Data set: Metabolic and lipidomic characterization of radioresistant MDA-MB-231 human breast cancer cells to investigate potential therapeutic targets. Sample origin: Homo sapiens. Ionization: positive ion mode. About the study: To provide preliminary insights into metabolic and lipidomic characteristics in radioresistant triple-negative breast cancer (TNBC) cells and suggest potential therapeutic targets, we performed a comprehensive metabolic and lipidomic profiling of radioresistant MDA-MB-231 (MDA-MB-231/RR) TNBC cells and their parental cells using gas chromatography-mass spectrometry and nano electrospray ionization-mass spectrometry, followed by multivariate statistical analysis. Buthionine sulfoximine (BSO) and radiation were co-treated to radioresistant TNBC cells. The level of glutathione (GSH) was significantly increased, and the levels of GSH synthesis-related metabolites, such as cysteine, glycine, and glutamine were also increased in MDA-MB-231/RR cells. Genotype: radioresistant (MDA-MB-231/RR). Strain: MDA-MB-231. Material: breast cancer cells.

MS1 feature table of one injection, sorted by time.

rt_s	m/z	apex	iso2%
11	533.2	1.8e4	-
11	776.1	1.7e4	-
11	671.6	1.7e4	-
11	644.2	1.7e4	-
11	810.0	1.7e4	-
11	1059.7	1.7e4	-
11	920.5	1.6e4	-
11	823.9	2.2e4	-
11	773.6	2.1e4	-
11	617.0	1.9e4	-
11	643.1	1.8e4	-
11	687.9	1.8e4	-
11	777.9	1.8e4	-
11	734.2	2.7e4	-
11	1168.6	2.1e4	-
11	631.0	2.1e4	-
11	825.7	1.9e4	-
11	705.3	1.9e4	-
11	813.0	1.7e4	-
11	642.0	2.2e4	-
11	600.8	2.0e4	-
11	840.7	1.7e4	-
11	776.7	3.2e4	-
11	798.9	2.9e4	-
11	985.2	2.4e4	-
11	504.7	2.4e4	-
11	721.1	2.0e4	-
11	708.1	2.0e4	-
11	676.0	1.8e4	-
11	505.6	1.7e4	-
11	790.2	3.0e4	-
11	746.1	2.6e4	-
11	639.2	2.2e4	-
11	622.2	1.7e4	-
11	632.9	1.7e4	-
11	814.2	1.7e4	-
11	595.8	2.9e4	-
11	796.1	2.2e4	-
11	747.6	2.2e4	-
11	1032.5	2.1e4	-
11	778.3	1.9e4	-
11	894.1	1.9e4	-
11	722.4	1.7e4	-
11	1038.6	1.7e4	-
12	799.9	3.2e4	-
12	627.0	2.9e4	-
12	782.6	2.8e4	-
12	1168.4	2.3e4	-
12	769.4	2.1e4	-
12	596.5	1.7e4	-
12	829.0	1.7e4	-
12	1037.0	3.0e4	-
12	580.6	2.7e4	-
12	824.1	2.5e4	-
12	564.8	2.2e4	-
12	806.0	2.1e4	-
12	679.7	1.8e4	-
12	734.5	3.1e4	-
12	798.5	3.0e4	-
12	836.3	2.7e4	-
12	821.5	2.6e4	-
12	822.8	2.3e4	-
12	580.4	2.2e4	-
12	769.5	2.2e4	-
12	522.8	2.0e4	-
12	550.6	1.8e4	-
12	643.8	1.8e4	-
12	945.1	1.7e4	-
12	592.5	3.5e4	-
12	810.6	2.8e4	-
12	564.8	2.7e4	-
12	537.1	2.2e4	-
12	566.9	1.9e4	-
12	617.3	1.9e4	-
12	812.5	1.7e4	-
12	822.3	2.6e4	-
12	809.6	2.2e4	-
12	827.3	2.2e4	-
12	639.8	2.0e4	-
12	734.0	2.0e4	-
12	597.9	1.9e4	-
12	774.5	3.5e4	-
12	508.8	2.4e4	-
12	485.2	2.2e4	-
12	984.6	2.1e4	-
12	668.4	2.1e4	-
12	658.9	2.1e4	-
12	959.8	1.9e4	-
12	677.1	1.8e4	-
12	597.0	1.8e4	-
12	1040.2	1.8e4	-
12	719.6	1.7e4	-
12	792.1	2.2e4	-
12	780.5	2.0e4	-
12	719.8	1.8e4	-
12	683.8	1.7e4	-
12	1044.9	1.6e4	-
12	784.3	3.3e4	-
12	835.2	2.9e4	-
12	775.2	2.8e4	-
12	735.6	2.2e4	-
12	757.8	2.1e4	-
12	813.5	2.0e4	-
12	686.2	2.0e4	-
13	1042.0	2.6e4	-
13	895.4	2.5e4	-
13	704.4	2.2e4	-
13	685.3	2.0e4	-
13	798.0	2.0e4	-
13	614.6	1.9e4	-
13	623.7	1.8e4	-
13	809.6	1.7e4	-
13	850.4	1.6e4	-
13	895.7	3.2e4	-
13	768.4	3.3e4	-
13	576.8	3.1e4	-
13	485.0	2.7e4	-
13	775.7	2.2e4	-
13	822.0	2.1e4	-
13	814.2	1.9e4	-
13	1015.4	1.9e4	-
13	959.5	1.7e4	-
13	676.3	2.2e4	-
13	523.2	1.9e4	-
13	1045.9	1.6e4	-
13	766.4	2.7e4	-
13	607.7	2.5e4	-
13	1039.3	2.2e4	-
13	591.7	2.1e4	-
13	642.1	2.0e4	-
13	1044.1	1.9e4	-
13	793.9	1.8e4	-
13	1086.8	1.8e4	-
13	822.8	3.3e4	-
13	613.1	3.0e4	-
13	747.7	2.5e4	-
13	703.1	1.9e4	-
13	670.7	1.9e4	-
13	1033.4	1.8e4	-
13	735.3	2.2e4	-
13	783.7	2.0e4	-
13	807.6	1.8e4	-
13	832.9	3.3e4	-
13	705.6	3.1e4	-
13	746.9	2.5e4	-
13	639.1	2.5e4	-
13	484.7	1.9e4	-
13	750.4	1.8e4	-
14	824.9	2.7e4	-
14	576.2	2.6e4	-
14	734.8	2.5e4	-
14	1034.7	2.1e4	-
14	580.4	1.9e4	-
14	777.9	1.9e4	-
14	830.5	1.8e4	-
14	642.4	1.8e4	-
14	679.9	1.7e4	-
14	806.9	1.7e4	-
14	754.5	1.7e4	-
14	1055.7	1.7e4	-
14	626.9	3.0e4	-
14	1035.2	2.5e4	-
14	894.7	2.3e4	-
14	730.5	2.2e4	-
14	612.4	2.0e4	-
14	757.7	2.0e4	-
14	580.8	1.8e4	-
14	521.7	1.7e4	-
14	1168.7	1.7e4	-
14	796.7	3.1e4	-
14	815.5	2.8e4	-
14	733.6	2.8e4	-
14	626.9	2.7e4	-
14	776.4	2.7e4	-
14	703.5	2.6e4	-
14	812.9	2.0e4	-
14	773.2	1.9e4	-
14	597.1	1.8e4	-
14	1015.5	1.8e4	-
14	1037.4	1.7e4	-
14	565.4	1.6e4	-
14	820.5	3.3e4	-
14	896.0	3.2e4	-
14	1014.2	3.0e4	-
14	591.1	2.7e4	-
14	808.6	2.4e4	-
14	806.5	2.2e4	-
14	1042.4	2.0e4	-
14	830.7	1.8e4	-
14	943.7	1.8e4	-
14	1041.2	1.8e4	-
14	747.4	2.2e4	-
14	773.0	2.1e4	-
14	640.4	2.1e4	-
14	1055.8	2.0e4	-
14	579.7	2.6e4	-
14	628.8	2.5e4	-
14	586.2	2.2e4	-
14	638.4	2.0e4	-
14	639.2	1.9e4	-
